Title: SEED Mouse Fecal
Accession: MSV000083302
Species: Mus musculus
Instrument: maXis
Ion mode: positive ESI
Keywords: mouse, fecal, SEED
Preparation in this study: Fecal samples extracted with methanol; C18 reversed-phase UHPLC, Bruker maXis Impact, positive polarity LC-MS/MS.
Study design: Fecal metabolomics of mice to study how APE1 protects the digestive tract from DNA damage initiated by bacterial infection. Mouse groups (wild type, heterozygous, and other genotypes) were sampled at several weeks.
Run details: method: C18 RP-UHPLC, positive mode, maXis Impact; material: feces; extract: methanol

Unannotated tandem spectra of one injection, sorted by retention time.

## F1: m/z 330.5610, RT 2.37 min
<peaks>
300.0395	6
282.0285	22
268.1912	11
265.0206	3
264.0186	22
256.0500	4
254.0364	4
246.0078	21
238.0399	8
236.0242	6
220.0303	9
218.0133	6
208.0618	24
202.0185	13
200.0033	7
164.0715	6
163.0588	10
162.0552	100
144.0447	6
134.0611	3
130.0870	9
84.0820	10
</peaks>

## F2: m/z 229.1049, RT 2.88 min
<peaks>
229.1023	19
211.0864	2
197.1028	3
184.0958	14
183.0923	100
182.0825	5
170.0591	3
168.0711	3
157.0829	4
146.0577	4
142.0645	3
130.0651	2
129.1056	5
123.0811	3
120.0804	3
115.0556	4
110.0717	12
105.0695	3
103.0544	2
93.0706	3
84.0816	10
70.0685	2
</peaks>

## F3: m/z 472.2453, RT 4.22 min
<peaks>
470.3147	2
469.3090	5
451.1686	5
387.2091	2
369.1964	3
351.1827	5
348.1640	4
347.1606	19
333.1756	3
304.1740	4
303.1707	15
247.0888	4
229.0755	4
211.0646	4
181.1054	13
180.1026	100
168.0668	6
157.0791	7
156.0777	13
124.0760	3
120.0799	2
110.0722	9
</peaks>

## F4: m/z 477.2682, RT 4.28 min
<peaks>
477.2670	100
433.1589	2
407.2486	2
406.2509	16
405.2467	69
369.1988	3
351.1846	6
347.2034	2
333.1725	3
267.1735	1
181.1038	2
180.1022	4
120.0821	2
</peaks>

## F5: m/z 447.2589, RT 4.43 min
<peaks>
447.2576	79
445.2573	4
406.3099	3
376.2395	14
375.2370	100
351.1830	3
293.2110	4
287.1617	7
279.2315	4
275.2018	3
271.2079	3
253.1932	7
223.1342	4
211.1472	3
173.1335	3
159.1176	3
156.0777	7
140.1071	10
134.0285	6
130.0864	3
124.0758	17
110.0710	4
</peaks>

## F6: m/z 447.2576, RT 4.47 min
<peaks>
447.2578	78
445.2572	3
395.2953	3
377.2442	3
376.2410	22
375.2367	100
271.2068	5
253.1951	5
211.1500	2
173.1331	2
159.1173	2
156.0774	2
145.1026	3
140.1076	3
134.0282	4
124.0758	4
121.1012	2
110.0724	3
95.0871	4
</peaks>

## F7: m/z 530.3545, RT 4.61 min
<peaks>
527.4190	4
463.2895	41
413.3011	5
395.2942	5
386.2368	6
368.2245	6
293.2122	5
255.1140	13
253.1953	7
209.1085	7
189.1134	10
175.1324	4
151.0983	5
147.1187	4
137.0595	5
133.0860	4
132.0733	7
131.0712	100
123.0397	4
117.0925	8
103.0759	28
89.0599	4
</peaks>

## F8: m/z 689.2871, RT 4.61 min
<peaks>
592.3196	2
591.3181	5
398.1109	4
397.1072	20
379.0975	4
306.1896	2
305.1869	10
303.1720	4
301.1458	2
300.1434	20
299.1404	100
181.1061	6
180.1025	49
</peaks>

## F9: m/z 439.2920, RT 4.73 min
<peaks>
437.2541	3
372.2643	2
371.2595	14
353.2492	7
351.1705	2
261.1440	2
213.1667	4
211.1475	2
189.1146	4
185.1328	3
159.1190	6
147.1165	3
145.1005	3
132.0743	13
131.0710	100
123.0821	2
117.0900	4
104.0811	4
103.0759	34
99.0809	2
85.0652	5
59.0522	3
</peaks>

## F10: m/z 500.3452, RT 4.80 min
<peaks>
497.2996	3
450.2679	3
433.2803	48
337.2528	3
337.1913	5
331.0851	3
237.1117	4
231.1553	6
189.1132	5
187.1087	3
175.1326	3
169.0986	3
159.1172	3
132.0741	9
131.0711	100
123.1185	3
123.0431	3
109.0672	3
107.0844	4
103.0758	25
91.0556	3
84.0825	5
</peaks>

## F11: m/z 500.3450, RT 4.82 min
<peaks>
498.3541	4
498.3016	4
484.3179	3
447.2941	3
433.2779	39
331.0835	4
311.1830	4
195.1020	3
189.1135	7
175.1353	4
173.1326	5
159.1185	4
149.0968	3
137.0615	3
135.1183	3
135.0809	3
132.0736	7
131.0710	100
123.0421	6
121.1009	3
117.0923	6
103.0760	25
</peaks>

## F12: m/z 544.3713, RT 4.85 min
<peaks>
477.3076	24
457.3042	2
430.3015	3
429.3040	10
355.2643	2
233.1512	4
209.0788	2
189.1130	8
187.1449	3
185.1337	2
175.1353	4
159.1193	2
147.1024	2
137.0603	3
132.0751	6
131.0709	100
123.0784	2
120.0829	2
117.0911	3
116.0709	2
103.0758	14
86.0980	2
</peaks>

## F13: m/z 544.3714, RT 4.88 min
<peaks>
541.3109	6
541.2668	7
477.3055	33
429.2972	13
427.1947	7
411.2916	6
409.1841	8
356.2703	8
355.2622	21
233.1503	7
189.1135	7
187.1441	7
175.1328	13
162.1131	18
137.0600	6
132.0756	11
131.0710	100
123.0801	7
117.0919	17
103.0771	29
103.0412	8
89.0606	7
</peaks>

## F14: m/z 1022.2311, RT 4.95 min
<peaks>
409.2964	2
392.2912	3
391.2850	13
375.2826	4
374.2794	25
373.2758	100
357.2715	4
356.2680	24
355.2652	94
338.2558	2
337.2561	8
313.2165	2
159.1176	3
</peaks>

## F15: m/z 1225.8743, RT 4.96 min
<peaks>
818.5892	3
817.5844	5
409.2959	2
392.2903	4
391.2859	16
375.2821	4
374.2792	26
373.2758	100
357.2715	2
356.2686	17
355.2652	68
337.2546	6
</peaks>

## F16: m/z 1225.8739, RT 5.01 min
<peaks>
818.5881	2
817.5842	4
392.2899	4
391.2864	16
375.2828	4
374.2794	27
373.2759	100
356.2686	13
355.2654	52
337.2549	6
</peaks>

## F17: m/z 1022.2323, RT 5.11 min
<peaks>
818.5884	3
817.5854	5
393.2927	3
392.2907	17
391.2870	66
375.2833	4
374.2796	26
373.2764	100
357.2711	2
356.2692	19
355.2657	72
338.2588	2
337.2552	9
159.1180	3
</peaks>

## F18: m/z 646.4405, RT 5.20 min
<peaks>
646.4384	4
644.3344	4
643.3654	3
579.3734	9
305.1978	3
255.1264	4
247.1550	4
233.1749	8
205.1072	3
190.1203	3
189.1144	11
177.0552	3
175.1330	11
133.0858	4
132.0718	6
131.0712	100
123.0795	3
123.0429	4
117.0923	10
115.0762	3
107.0865	3
103.0771	14
</peaks>

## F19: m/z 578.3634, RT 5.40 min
<peaks>
578.3636	67
576.3758	2
507.3451	5
506.3427	23
505.3386	100
</peaks>

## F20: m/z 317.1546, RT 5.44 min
<peaks>
258.0648	4
242.0721	9
240.0566	22
225.0653	3
224.0606	15
222.0448	27
207.0542	4
206.0510	31
205.0388	2
204.0348	24
181.1070	15
180.1032	100
166.0890	3
162.0921	4
143.0874	2
138.0927	8
136.1137	3
126.0919	3
124.0782	6
123.0810	2
121.0896	7
120.0825	4
</peaks>

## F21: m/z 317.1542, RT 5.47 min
<peaks>
258.0655	6
242.0753	8
241.0571	4
240.0570	17
224.0599	9
222.0455	30
206.0506	20
204.0357	32
196.0636	5
181.1072	16
180.1035	100
149.0960	4
138.0935	7
136.1135	3
124.0775	10
121.0903	7
120.0828	8
109.1019	4
105.0709	4
95.0896	4
91.0543	4
81.0700	4
</peaks>

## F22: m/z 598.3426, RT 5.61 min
<peaks>
541.3414	2
373.2762	3
356.2683	4
355.2657	13
337.2550	6
209.0658	7
208.0623	59
205.1001	2
192.0671	3
191.0548	4
190.0518	44
188.0734	3
180.1041	5
174.0564	3
163.0598	9
162.0566	100
159.1192	2
146.0617	3
</peaks>

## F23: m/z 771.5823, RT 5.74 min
<peaks>
392.2905	5
391.2878	16
375.2884	3
374.2809	8
373.2773	30
362.2805	3
361.2769	11
358.2860	7
357.2821	24
356.2695	6
355.2666	22
345.2731	3
344.2699	26
343.2665	100
339.2713	3
337.2554	5
326.2595	4
325.2555	18
310.2651	3
309.2610	12
307.2455	4
283.2454	4
</peaks>

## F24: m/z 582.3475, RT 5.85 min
<peaks>
579.3618	4
356.2700	4
355.2640	25
337.2456	5
335.2231	5
277.1454	5
209.0751	5
208.0649	12
193.1252	4
193.0681	7
192.0673	62
190.0518	21
175.0592	5
174.0569	48
163.0684	4
162.0571	20
147.0641	11
146.0622	100
128.0512	6
123.0820	4
123.0428	7
95.0851	5
</peaks>

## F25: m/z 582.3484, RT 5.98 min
<peaks>
357.2828	5
356.2693	2
355.2660	6
337.2540	3
209.0704	2
208.0625	20
193.0706	6
192.0676	60
191.0566	3
190.0517	16
175.0609	7
174.0569	54
163.0603	4
162.0571	40
161.1337	2
147.0646	8
146.0618	100
128.0508	4
</peaks>

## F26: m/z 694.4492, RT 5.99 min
<peaks>
694.4487	100
623.4295	3
622.4278	13
621.4238	41
</peaks>

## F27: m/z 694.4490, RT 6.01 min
<peaks>
694.4500	100
623.4288	3
622.4272	12
621.4240	44
123.0439	2
</peaks>

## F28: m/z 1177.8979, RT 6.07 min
<peaks>
787.6074	6
786.6039	22
785.6008	31
768.5933	4
767.5895	8
393.3041	5
376.2970	13
375.2937	48
359.2895	8
358.2865	65
357.8211	2
357.2833	100
340.2759	4
339.2724	16
321.2615	2
243.2138	2
195.1405	2
</peaks>

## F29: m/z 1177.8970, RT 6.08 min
<peaks>
787.6073	4
786.6038	16
785.6005	28
768.5935	3
767.5894	6
393.3045	4
376.2970	10
375.2937	37
359.2896	6
358.2865	53
357.2835	100
340.2758	3
339.2725	13
</peaks>

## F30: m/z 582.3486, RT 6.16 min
<peaks>
356.2711	18
355.2673	67
337.2570	3
319.2461	2
247.1725	2
245.1567	4
227.1466	2
213.1674	3
199.1511	2
193.0717	10
192.0678	86
175.0604	8
174.0572	64
159.1182	2
147.0655	11
146.0620	100
128.0513	3
</peaks>

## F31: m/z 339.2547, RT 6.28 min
<peaks>
339.2568	5
320.2994	3
319.2280	15
291.2370	5
279.1567	3
229.0782	3
183.0659	3
181.0854	3
171.1212	3
163.1155	3
163.0762	4
149.0955	4
149.0643	4
137.0639	7
135.1185	3
133.1039	7
124.0498	12
123.0460	100
119.0892	3
109.1028	8
107.0877	5
95.0873	5
</peaks>

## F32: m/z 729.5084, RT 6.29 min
<peaks>
727.4074	4
387.2013	4
329.1649	3
309.1708	3
295.1589	3
267.1271	3
255.1231	3
223.0977	3
209.0808	3
207.1071	3
197.0809	3
195.1009	3
193.0851	5
189.1154	9
175.1362	8
139.0750	3
137.0592	6
132.0742	7
131.0720	100
123.0435	7
117.0932	13
103.0766	20
</peaks>

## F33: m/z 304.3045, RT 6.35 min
<peaks>
304.3037	84
302.3049	5
213.2422	14
212.2399	87
180.1136	3
169.0857	3
164.1110	6
149.0957	6
123.0811	5
109.1036	4
107.0848	5
99.0460	3
95.0872	5
92.0599	11
91.0563	100
79.0562	4
65.0415	3
</peaks>

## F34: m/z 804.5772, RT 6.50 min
<peaks>
804.5762	10
737.5095	6
305.2000	4
247.1572	9
233.1778	5
189.1148	16
175.1358	10
132.0759	7
131.0723	100
117.0927	14
103.0771	12
</peaks>

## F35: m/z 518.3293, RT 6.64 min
<peaks>
518.3265	11
515.3796	5
461.2606	5
460.2587	22
459.2552	100
314.2876	5
313.2784	19
251.1286	3
197.0833	4
184.0744	7
181.0872	5
176.9934	4
146.9843	15
137.0987	3
137.0580	4
123.0433	6
121.0649	3
111.0813	4
104.1092	29
97.1052	3
97.0655	3
95.0869	4
</peaks>

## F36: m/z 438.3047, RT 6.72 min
<peaks>
438.3023	6
435.2786	4
420.2937	4
364.2663	7
337.2169	5
309.1393	4
295.1569	4
285.3018	6
284.3000	32
267.2919	25
266.2883	100
209.0828	6
193.0836	5
165.0930	7
159.1198	8
149.0984	10
140.0705	14
137.0592	5
123.0855	4
123.0423	10
119.0906	4
97.0652	4
</peaks>

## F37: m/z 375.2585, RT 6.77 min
<peaks>
205.1253	11
192.1130	5
191.1096	30
177.0936	13
176.0855	2
175.1507	3
165.0925	4
163.0788	4
152.0823	8
151.0777	100
149.0626	4
137.0971	2
123.0821	8
123.0464	2
95.0870	3
</peaks>

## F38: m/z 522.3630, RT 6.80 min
<peaks>
522.3632	18
504.3533	5
339.2945	3
258.1140	2
185.0796	7
184.0762	100
125.0019	6
104.1090	22
86.0987	4
</peaks>

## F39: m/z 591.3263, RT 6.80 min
<peaks>
467.2441	4
466.2414	13
304.1788	3
303.1740	17
302.1626	21
301.1594	100
299.1445	4
181.1082	5
180.1048	41
</peaks>

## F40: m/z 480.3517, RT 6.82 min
<peaks>
480.3514	100
241.1075	4
240.1031	32
185.0794	5
184.0762	92
182.0330	2
181.0288	35
166.0658	15
125.0019	48
105.1125	4
104.1089	63
86.0983	21
</peaks>

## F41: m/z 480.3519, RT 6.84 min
<peaks>
480.3517	83
317.2506	2
241.1082	3
240.1036	31
185.0793	6
184.0765	100
182.0322	2
181.0292	36
166.0646	17
125.0018	52
105.1122	3
104.1087	70
86.0983	29
</peaks>

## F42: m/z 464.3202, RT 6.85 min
<peaks>
464.3195	12
447.3104	3
446.3110	10
390.2814	8
311.3170	6
310.3143	33
293.3080	23
292.3040	100
165.0937	2
155.0121	8
149.0982	9
142.0284	2
141.0942	3
137.0603	3
133.1021	3
119.0894	2
107.0870	5
98.9838	4
95.0879	2
93.0714	3
84.0820	3
81.0724	4
</peaks>

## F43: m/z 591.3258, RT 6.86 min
<peaks>
589.3409	5
588.3382	8
467.2435	3
466.2399	9
304.1781	5
303.1742	19
302.1631	20
301.1597	100
299.1429	9
273.1637	2
215.0536	2
214.0511	21
181.1077	4
180.1053	37
124.0783	2
</peaks>

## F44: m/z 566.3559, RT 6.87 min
<peaks>
358.2885	4
357.2841	23
275.2042	3
215.1825	2
201.1674	3
195.1402	2
193.0723	6
192.0688	56
175.1501	3
175.0609	5
174.0579	56
163.1500	3
161.1349	4
159.1191	2
149.1346	4
147.1177	2
147.0659	10
146.0625	100
135.1190	2
131.0727	2
128.0521	2
</peaks>

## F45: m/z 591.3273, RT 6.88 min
<peaks>
589.3430	14
588.3395	27
466.2423	13
442.2343	5
329.1651	4
303.1739	24
302.1638	20
301.1601	100
300.1451	15
299.1443	69
297.1351	6
295.1552	7
295.1234	8
215.0531	8
214.0513	55
211.0964	4
181.0890	5
180.1055	72
133.0882	4
131.0725	15
123.0446	8
103.0767	6
</peaks>

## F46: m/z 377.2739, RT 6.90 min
<peaks>
375.2558	4
359.2633	8
355.2200	4
341.2529	4
337.2102	9
319.1973	3
209.0823	4
177.0931	4
163.0785	36
151.0779	4
150.1012	5
150.0667	5
149.0997	24
149.0616	34
139.0798	4
137.0625	7
124.0504	7
123.0833	4
123.0466	100
121.1045	7
81.0724	5
69.0717	4
</peaks>

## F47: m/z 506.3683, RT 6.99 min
<peaks>
506.3678	100
503.3058	3
452.2808	2
434.2749	2
416.2591	2
241.1087	2
240.1033	30
185.0790	6
184.0762	88
182.0322	2
181.0291	27
166.0653	12
125.0019	45
105.1118	5
104.1090	63
98.9857	2
86.0985	18
</peaks>

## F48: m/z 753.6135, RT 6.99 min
<peaks>
361.3065	3
360.3039	26
359.3001	100
342.2922	5
341.2891	16
323.2785	11
277.2212	3
263.2049	7
249.1891	8
245.2303	4
235.1742	3
223.1725	4
209.1571	7
195.1417	11
191.1824	4
189.1675	3
181.1255	4
177.1666	7
169.1250	3
163.1508	9
149.1352	11
135.1194	8
</peaks>

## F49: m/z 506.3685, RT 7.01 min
<peaks>
506.3675	100
503.8058	2
503.3062	6
452.2794	5
416.2568	4
398.2592	3
241.1050	4
240.1033	38
197.0814	2
185.0805	7
184.0762	97
182.0332	3
181.0291	40
166.0657	22
135.1180	3
125.0024	54
123.0432	3
105.1107	7
104.1094	79
103.0404	3
95.0869	3
86.0988	21
</peaks>

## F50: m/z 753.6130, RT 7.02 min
<peaks>
361.3072	4
360.3041	25
359.3003	100
342.2933	4
341.2898	19
323.2800	13
263.2051	7
249.1890	11
245.2305	4
235.1723	5
217.1994	4
209.1569	9
205.1623	4
195.1414	12
191.1820	5
181.1261	6
177.1674	8
163.1513	10
151.1138	4
151.0777	5
149.1349	14
135.1193	9
</peaks>

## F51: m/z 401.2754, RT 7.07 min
<peaks>
206.1290	2
205.1259	15
203.1090	3
195.1437	3
192.1133	5
191.1101	39
189.0947	2
177.0935	9
165.0944	3
163.0779	2
152.0818	12
151.0781	100
149.1356	3
135.1196	6
135.0835	2
123.1194	2
123.0831	7
107.0878	3
95.0872	2
</peaks>

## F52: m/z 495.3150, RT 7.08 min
<peaks>
495.3194	17
493.3451	5
389.2240	7
319.2283	5
237.1175	7
223.1002	5
209.0813	7
207.1056	5
197.0813	7
193.0894	7
181.0862	6
179.0696	5
173.0236	11
165.0952	6
156.0174	5
155.0133	100
125.1004	5
124.0415	7
123.0414	10
98.9855	30
97.0680	5
95.0881	5
</peaks>

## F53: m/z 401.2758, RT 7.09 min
<peaks>
206.1298	2
205.1257	14
203.1100	3
192.1133	7
191.1102	49
189.0931	2
177.0944	13
173.0987	2
152.0814	12
151.0782	100
149.1347	3
147.1197	2
135.1188	4
135.0821	3
123.1186	2
123.0828	5
121.1037	2
107.0873	3
95.0881	3
</peaks>

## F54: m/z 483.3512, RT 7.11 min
<peaks>
483.3521	68
481.3366	9
481.2509	5
389.2253	5
342.3148	20
341.3109	100
311.3162	5
310.3176	20
307.1693	4
223.0982	4
209.0818	4
155.0119	5
149.1005	11
135.1205	4
123.0841	9
123.0440	10
119.0888	6
117.0576	4
113.0617	4
109.1027	7
109.0669	4
95.0873	7
</peaks>

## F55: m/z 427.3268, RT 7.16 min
<peaks>
357.2387	6
339.2271	9
321.2117	3
209.0820	3
205.1267	9
192.1130	3
191.1090	21
189.0944	2
177.0929	6
175.1151	6
165.0932	4
152.0816	12
151.0781	100
149.0987	7
137.0628	6
135.1196	6
135.0837	3
123.0827	4
123.0431	4
109.1035	3
95.0877	4
81.0715	3
</peaks>

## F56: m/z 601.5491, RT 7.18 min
<peaks>
284.2715	18
283.2677	91
266.2602	21
265.2569	100
248.2496	14
247.2463	70
209.1934	11
199.1726	10
195.1776	13
191.1829	11
181.1619	15
177.1669	14
171.1406	10
167.1460	17
163.1510	18
157.1249	10
153.1302	19
149.1352	20
139.1142	17
135.1192	17
125.0985	11
121.1034	11
</peaks>

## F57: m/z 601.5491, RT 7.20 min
<peaks>
284.2710	17
283.2677	82
266.2602	20
265.2570	100
248.2498	15
247.2461	69
209.1942	10
195.1774	13
191.1827	12
185.1567	10
181.1620	17
177.1670	15
171.1406	10
167.1456	20
163.1509	20
153.1299	22
149.1351	23
139.1142	20
135.1194	20
125.0981	14
121.1032	12
97.1031	12
</peaks>

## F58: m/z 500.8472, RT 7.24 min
<peaks>
499.3387	15
467.8175	33
467.3162	100
295.1562	15
255.1250	16
251.1287	11
237.1133	14
209.0853	12
197.0820	13
195.1025	13
181.0873	24
179.0692	12
177.0555	16
139.0767	13
137.0588	11
132.0761	11
131.0720	62
123.0451	14
121.1023	15
109.1044	13
109.0675	11
103.0779	11
</peaks>

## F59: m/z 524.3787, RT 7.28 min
<peaks>
524.3784	15
506.3683	4
341.3107	3
258.1145	2
185.0800	6
184.0762	100
125.0020	5
104.1091	22
86.0984	4
</peaks>

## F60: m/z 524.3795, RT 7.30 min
<peaks>
524.3790	16
506.3707	6
341.3121	4
258.1161	3
185.0791	7
184.0766	100
125.0021	7
104.1091	24
86.0985	6
</peaks>

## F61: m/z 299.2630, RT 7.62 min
<peaks>
295.1568	8
281.2511	17
280.2398	21
279.2364	100
267.1252	7
263.2407	9
169.0889	7
123.0828	7
</peaks>

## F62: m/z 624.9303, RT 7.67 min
<peaks>
623.0396	17
622.0369	100
558.0243	3
540.0130	11
477.9966	4
476.0009	3
455.9938	2
393.9751	2
</peaks>

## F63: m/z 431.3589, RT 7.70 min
<peaks>
165.0938	11
152.0812	10
151.0780	100
123.0830	7
95.0877	2
</peaks>
